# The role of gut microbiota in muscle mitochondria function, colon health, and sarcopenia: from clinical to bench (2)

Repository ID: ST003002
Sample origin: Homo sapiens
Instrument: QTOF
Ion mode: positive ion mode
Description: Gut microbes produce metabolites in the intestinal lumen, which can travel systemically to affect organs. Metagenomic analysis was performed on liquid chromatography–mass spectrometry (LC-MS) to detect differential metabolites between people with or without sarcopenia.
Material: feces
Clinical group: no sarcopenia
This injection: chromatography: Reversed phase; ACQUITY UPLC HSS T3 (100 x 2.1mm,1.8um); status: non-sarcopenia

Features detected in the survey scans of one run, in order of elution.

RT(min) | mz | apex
8.62 | 454.388 | 7.1e2
8.62 | 80.948 | 3.2e2
8.63 | 333.203 | 6.1e2
8.63 | 291.194 | 3.0e2
8.64 | 245.151 | 1.1e3
8.65 | 413.373 | 5.5e2
8.65 | 445.331 | 3.3e2
8.65 | 374.269 | 3.0e2
8.66 | 391.245 | 4.9e2
8.66 | 351.253 | 4.1e2
8.66 | 293.210 | 5.7e2
8.66 | 309.205 | 3.4e2
8.66 | 501.318 | 2.6e2
8.68 | 907.576 | 1.3e3
8.68 | 313.274 | 5.2e2
8.68 | 555.233 | 2.9e2
8.68 | 473.326 | 2.6e2
8.69 | 492.245 | 6.3e2
8.69 | 595.347 | 4.9e2
8.69 | 165.091 | 4.1e2
8.70 | 443.351 | 1.4e3
8.70 | 498.256 | 5.5e2
8.70 | 395.277 | 3.5e2
8.72 | 425.341 | 1.0e3
8.72 | 400.341 | 6.9e2
8.72 | 444.355 | 4.9e2
8.72 | 533.382 | 3.6e2
8.72 | 503.333 | 3.5e2
8.73 | 502.358 | 4.6e2
8.74 | 351.215 | 3.2e2
8.75 | 229.141 | 3.3e2
8.76 | 332.280 | 4.1e2
8.77 | 501.354 | 1.2e3
8.77 | 496.340 | 9.5e2
8.77 | 411.358 | 6.0e2
8.78 | 473.361 | 3.9e2
8.78 | 426.344 | 3.4e2
8.81 | 91.055 | 4.3e2
8.81 | 395.276 | 3.7e2
8.82 | 240.268 | 5.1e2
8.84 | 303.232 | 1.1e3
8.84 | 343.225 | 5.3e2
8.84 | 158.964 | 3.5e2
8.86 | 438.134 | 6.7e2
8.87 | 467.297 | 4.5e2
8.87 | 298.246 | 3.2e2
8.87 | 427.389 | 3.1e2
8.89 | 341.206 | 4.2e2
8.89 | 454.390 | 4.1e2
8.89 | 461.361 | 3.3e2
8.91 | 81.070 | 3.4e2
8.91 | 570.915 | 2.5e2
8.92 | 351.214 | 3.1e2
8.93 | 457.330 | 5.1e2
8.93 | 475.341 | 3.6e2
8.94 | 515.334 | 9.9e2
8.94 | 80.948 | 3.2e2
8.95 | 583.290 | 4.1e2
8.95 | 333.203 | 3.5e2
8.95 | 346.258 | 3.2e2
8.96 | 502.289 | 1.0e3
8.96 | 371.278 | 5.8e2
8.96 | 409.236 | 4.8e2
8.96 | 595.348 | 2.8e2
8.97 | 426.357 | 1.2e3
8.99 | 499.375 | 7.5e2
8.99 | 228.129 | 5.8e2
8.99 | 158.964 | 3.3e2
9.00 | 89.060 | 2.8e2
9.01 | 282.279 | 7.7e2
9.01 | 321.241 | 6.4e2
9.01 | 367.284 | 1.2e3
9.01 | 419.330 | 8.1e2
9.01 | 511.318 | 7.8e2
9.01 | 389.266 | 6.9e2
9.02 | 438.297 | 6.3e2
9.02 | 409.346 | 3.7e2
9.05 | 611.285 | 9.1e2
9.05 | 452.321 | 5.9e2
9.06 | 427.357 | 8.7e2
9.06 | 229.141 | 3.4e2
9.07 | 388.306 | 4.2e2
9.07 | 522.355 | 3.6e2
9.08 | 371.278 | 5.1e2
9.08 | 618.427 | 3.7e2
9.10 | 104.993 | 1.0e3
9.11 | 570.916 | 3.1e2
9.11 | 457.278 | 4.5e2
9.11 | 157.018 | 3.9e2
9.11 | 207.158 | 2.5e2
9.13 | 399.246 | 8.8e2
9.13 | 317.208 | 5.1e2
9.14 | 163.133 | 5.2e2
9.14 | 529.889 | 5.0e2
9.15 | 277.216 | 4.3e2
9.17 | 500.378 | 2.4e2
9.18 | 425.341 | 1.4e3
9.21 | 207.158 | 2.6e2
9.23 | 335.219 | 3.9e2
9.24 | 165.090 | 4.0e2
9.24 | 158.964 | 3.0e2
9.25 | 295.227 | 1.2e3
9.25 | 461.361 | 6.4e2
9.25 | 317.208 | 5.7e2
9.26 | 413.266 | 8.3e2
9.26 | 339.289 | 5.7e2
9.26 | 265.253 | 4.3e2
9.26 | 519.326 | 2.6e2
9.27 | 517.338 | 5.0e2
9.27 | 529.349 | 3.7e2
9.27 | 515.332 | 2.6e2
9.28 | 311.258 | 9.4e2
9.28 | 329.268 | 6.5e2
9.28 | 503.334 | 5.3e2
9.28 | 595.348 | 3.2e2
9.28 | 333.203 | 3.1e2
9.29 | 531.365 | 6.5e2
9.29 | 322.273 | 4.4e2
9.29 | 455.313 | 4.4e2
9.30 | 481.312 | 4.3e2
9.30 | 452.369 | 3.2e2
9.30 | 349.236 | 4.3e2
9.30 | 459.345 | 3.0e2
9.31 | 464.313 | 8.7e2
9.31 | 344.279 | 5.2e2
9.31 | 486.295 | 3.4e2
9.31 | 526.430 | 3.0e2
9.31 | 321.238 | 2.6e2
9.33 | 409.199 | 5.4e2
9.33 | 387.216 | 5.2e2
9.33 | 281.173 | 3.1e2
9.35 | 427.281 | 9.0e2
9.35 | 158.964 | 2.9e2
9.35 | 405.299 | 7.8e2
9.35 | 532.336 | 6.2e2
9.35 | 581.274 | 3.3e2
9.37 | 157.018 | 2.4e2
9.38 | 395.277 | 2.7e2
9.39 | 457.331 | 7.5e2
9.39 | 445.331 | 5.6e2
9.39 | 439.320 | 5.0e2
9.39 | 551.302 | 3.7e2
9.40 | 497.323 | 1.5e3
9.40 | 473.360 | 5.2e2
9.40 | 618.426 | 3.4e2
9.41 | 130.159 | 4.5e2
9.42 | 344.222 | 9.1e2
9.43 | 389.265 | 4.5e2
9.43 | 367.283 | 4.4e2
9.43 | 349.273 | 4.2e2
9.45 | 317.247 | 1.2e3
9.45 | 411.322 | 4.2e2
9.45 | 391.225 | 8.7e2
9.45 | 289.252 | 3.1e2
9.45 | 349.234 | 2.8e2
9.48 | 439.356 | 2.8e2
9.50 | 373.294 | 4.4e2
9.50 | 425.340 | 4.2e2
9.50 | 320.228 | 2.6e2
9.51 | 443.351 | 8.7e2
9.53 | 502.358 | 3.6e2
9.53 | 482.404 | 2.5e2
9.54 | 570.916 | 2.8e2
9.55 | 501.355 | 1.1e3
9.55 | 245.149 | 9.2e2
9.55 | 459.346 | 3.8e2
9.55 | 461.361 | 3.7e2
9.56 | 104.993 | 9.8e2
9.56 | 279.159 | 5.7e2
9.56 | 333.203 | 3.1e2
9.57 | 301.141 | 1.1e3
9.57 | 485.323 | 6.3e2
9.57 | 457.287 | 5.0e2
9.57 | 441.336 | 3.6e2
9.57 | 337.234 | 3.4e2
9.58 | 107.967 | 7.0e2
9.58 | 417.299 | 3.5e2
9.58 | 321.239 | 2.5e2
9.59 | 526.431 | 3.4e2
9.60 | 149.023 | 7.7e2
9.60 | 80.948 | 4.1e2
9.60 | 452.331 | 4.1e2
9.60 | 517.348 | 2.9e2
9.61 | 499.375 | 1.4e3
9.61 | 494.323 | 3.6e2
9.62 | 363.214 | 8.4e2
9.63 | 309.206 | 9.5e2
9.63 | 277.180 | 5.6e2
9.63 | 341.231 | 5.4e2
9.64 | 358.258 | 4.4e2
9.65 | 407.277 | 3.2e2
9.65 | 223.170 | 3.1e2
9.65 | 1062.632 | 7.0e2
9.65 | 281.247 | 3.6e2
9.65 | 335.218 | 3.1e2
9.66 | 570.456 | 2.4e2
9.67 | 351.249 | 5.6e2
9.67 | 341.206 | 5.6e2
9.67 | 180.978 | 3.2e2
9.68 | 314.269 | 3.3e2
9.70 | 403.188 | 1.2e3
9.70 | 191.107 | 1.0e3
9.70 | 331.284 | 5.3e2
9.70 | 431.316 | 3.9e2
9.71 | 381.206 | 7.7e2
9.72 | 505.349 | 6.7e2
9.72 | 531.365 | 6.1e2
9.72 | 529.349 | 4.7e2
9.72 | 441.334 | 4.4e2
9.73 | 511.233 | 4.2e2
9.74 | 512.369 | 6.1e2
9.74 | 457.328 | 4.8e2
9.74 | 534.354 | 3.7e2
9.74 | 857.497 | 1.6e3
9.74 | 341.284 | 9.0e2
9.74 | 587.936 | 4.1e2
9.75 | 546.352 | 3.5e2
9.76 | 897.490 | 1.3e3
9.76 | 515.321 | 6.6e2
9.76 | 521.193 | 6.1e2
9.76 | 547.358 | 3.6e2
9.77 | 557.380 | 4.3e2
9.77 | 496.347 | 4.3e2
9.77 | 549.375 | 4.2e2
9.78 | 610.181 | 3.3e2
9.78 | 482.406 | 3.0e2
9.78 | 481.361 | 3.0e2
9.79 | 541.335 | 8.9e2
9.79 | 503.334 | 8.4e2
9.79 | 313.274 | 1.2e3
9.79 | 185.115 | 1.1e3
9.79 | 87.044 | 8.5e2
9.79 | 331.284 | 7.3e2
9.79 | 428.373 | 6.8e2
9.79 | 281.247 | 6.1e2
9.79 | 297.242 | 4.6e2
9.79 | 205.144 | 4.3e2
9.79 | 319.224 | 2.9e2
9.80 | 592.323 | 4.8e2
9.80 | 595.348 | 2.9e2
9.80 | 486.327 | 2.3e2
9.81 | 487.339 | 6.8e2
9.81 | 405.263 | 4.7e2
9.81 | 364.332 | 3.9e2
9.81 | 431.316 | 3.3e2
9.81 | 427.357 | 3.1e2
9.82 | 501.318 | 4.0e2
9.82 | 515.333 | 3.2e2
9.83 | 455.312 | 4.6e2
9.84 | 495.343 | 1.3e3
9.84 | 429.320 | 8.7e2
9.84 | 80.948 | 4.4e2
9.84 | 559.395 | 3.5e2
9.84 | 645.502 | 1.4e3
9.84 | 427.245 | 1.2e3
9.84 | 445.162 | 1.2e3
9.84 | 345.237 | 1.1e3
9.84 | 609.396 | 9.0e2
9.84 | 481.292 | 3.1e2
9.85 | 265.252 | 1.3e3
9.85 | 501.354 | 1.1e3
9.85 | 517.349 | 8.1e2
9.85 | 639.485 | 5.5e2
9.85 | 466.304 | 4.4e2
9.85 | 467.311 | 4.3e2
9.85 | 483.308 | 3.9e2
9.85 | 499.339 | 3.9e2
9.85 | 352.246 | 3.0e2
9.85 | 575.391 | 2.7e2
9.86 | 485.359 | 3.4e2
9.86 | 623.509 | 3.3e2
9.86 | 497.355 | 3.0e2
9.88 | 553.280 | 9.7e2
9.89 | 305.304 | 2.5e2
9.89 | 349.273 | 1.0e3
9.89 | 297.242 | 4.6e2
9.90 | 398.232 | 5.8e2
9.90 | 427.356 | 5.7e2
9.90 | 448.343 | 3.8e2
9.90 | 191.107 | 3.7e2
9.90 | 459.347 | 3.6e2
9.91 | 457.291 | 8.2e2
9.91 | 470.325 | 5.3e2
9.91 | 434.338 | 4.2e2
9.91 | 456.319 | 4.1e2
9.91 | 445.330 | 3.6e2
9.92 | 414.357 | 1.2e3
9.92 | 396.347 | 5.6e2
9.92 | 319.224 | 4.4e2
9.92 | 417.299 | 4.3e2
9.93 | 471.308 | 6.5e2
9.93 | 529.889 | 5.3e2
9.93 | 346.270 | 4.3e2
9.93 | 457.329 | 3.9e2
9.93 | 454.389 | 3.7e2
9.94 | 87.044 | 1.4e3
9.94 | 417.336 | 5.4e2
9.94 | 279.232 | 4.1e2
9.94 | 441.335 | 2.9e2
9.95 | 385.345 | 2.8e2
9.96 | 732.544 | 2.4e2
9.97 | 553.280 | 1.5e3
9.97 | 205.143 | 6.7e2
9.97 | 611.183 | 2.8e2
9.98 | 223.169 | 3.3e2
9.99 | 390.276 | 9.5e2
9.99 | 163.133 | 4.8e2
9.99 | 688.518 | 5.6e2
9.99 | 104.993 | 5.1e2
9.99 | 98.975 | 5.1e2
9.99 | 412.258 | 3.8e2
9.99 | 361.235 | 3.3e2
9.99 | 207.159 | 2.7e2
10.00 | 333.334 | 4.0e2
10.00 | 595.347 | 2.6e2
10.01 | 305.245 | 4.0e2
10.01 | 229.141 | 3.3e2
10.01 | 186.119 | 3.1e2
10.02 | 644.493 | 9.3e2
10.02 | 524.369 | 2.8e2
10.05 | 605.422 | 3.8e2
10.06 | 419.279 | 5.9e2
10.07 | 441.261 | 6.3e2
10.07 | 579.259 | 5.6e2
10.08 | 600.467 | 1.3e3
10.08 | 323.295 | 4.8e2
10.09 | 561.397 | 5.7e2
10.09 | 556.441 | 1.6e3
10.09 | 343.222 | 1.4e3
10.09 | 281.247 | 1.2e3
10.09 | 299.258 | 1.0e3
10.10 | 407.363 | 4.8e2
10.11 | 455.334 | 1.1e3
10.13 | 517.370 | 7.4e2
10.13 | 526.430 | 4.4e2
10.13 | 590.309 | 3.4e2
10.14 | 130.159 | 4.8e2
10.14 | 658.473 | 3.7e2
10.14 | 385.346 | 4.4e2
10.14 | 80.948 | 3.7e2
10.14 | 474.348 | 2.9e2
10.15 | 430.322 | 4.6e2
10.15 | 89.060 | 4.0e2
10.15 | 158.964 | 3.6e2
10.15 | 427.356 | 3.2e2
10.16 | 614.446 | 4.6e2
10.16 | 503.333 | 3.1e2
10.16 | 425.340 | 3.1e2
10.17 | 473.344 | 1.1e3
10.19 | 429.319 | 1.5e3
10.19 | 570.421 | 2.5e2
10.19 | 441.372 | 1.6e3
10.19 | 385.292 | 7.3e2
10.19 | 151.096 | 2.9e2
10.19 | 207.159 | 2.8e2
10.19 | 319.224 | 2.6e2
10.20 | 380.336 | 9.5e2
10.20 | 423.362 | 3.9e2
10.20 | 336.311 | 2.7e2
10.20 | 363.310 | 2.4e2
10.22 | 443.351 | 1.3e3
10.22 | 461.362 | 1.1e3
10.23 | 618.426 | 1.2e3
10.23 | 341.265 | 5.1e2
10.24 | 374.304 | 7.0e2
10.24 | 381.206 | 3.6e2
10.24 | 590.310 | 3.1e2
10.25 | 398.232 | 5.3e2
10.26 | 574.319 | 7.7e2
10.26 | 579.274 | 3.1e2
10.26 | 557.292 | 3.0e2
10.27 | 438.379 | 2.5e2
10.28 | 293.248 | 9.1e2
10.28 | 107.967 | 5.8e2
10.28 | 495.343 | 5.3e2
10.28 | 475.342 | 2.9e2
10.28 | 207.159 | 2.9e2
10.29 | 394.213 | 7.1e2
10.31 | 89.060 | 3.4e2
10.32 | 611.183 | 4.0e2
10.33 | 280.264 | 5.6e2
10.33 | 413.341 | 3.9e2
10.34 | 469.328 | 1.2e3
10.34 | 448.353 | 1.1e3
10.34 | 429.333 | 1.0e3
10.34 | 447.345 | 4.6e2
10.34 | 321.242 | 4.0e2
10.34 | 471.308 | 3.9e2
10.35 | 436.342 | 7.3e2
10.35 | 369.348 | 5.7e2
10.35 | 471.343 | 4.5e2
10.35 | 457.331 | 3.1e2
10.36 | 391.329 | 3.9e2
10.37 | 540.442 | 3.7e2
10.37 | 381.205 | 2.9e2
10.38 | 533.380 | 3.9e2
10.38 | 574.418 | 3.7e2
10.38 | 443.274 | 3.6e2
10.38 | 486.326 | 3.5e2
10.38 | 570.915 | 2.4e2
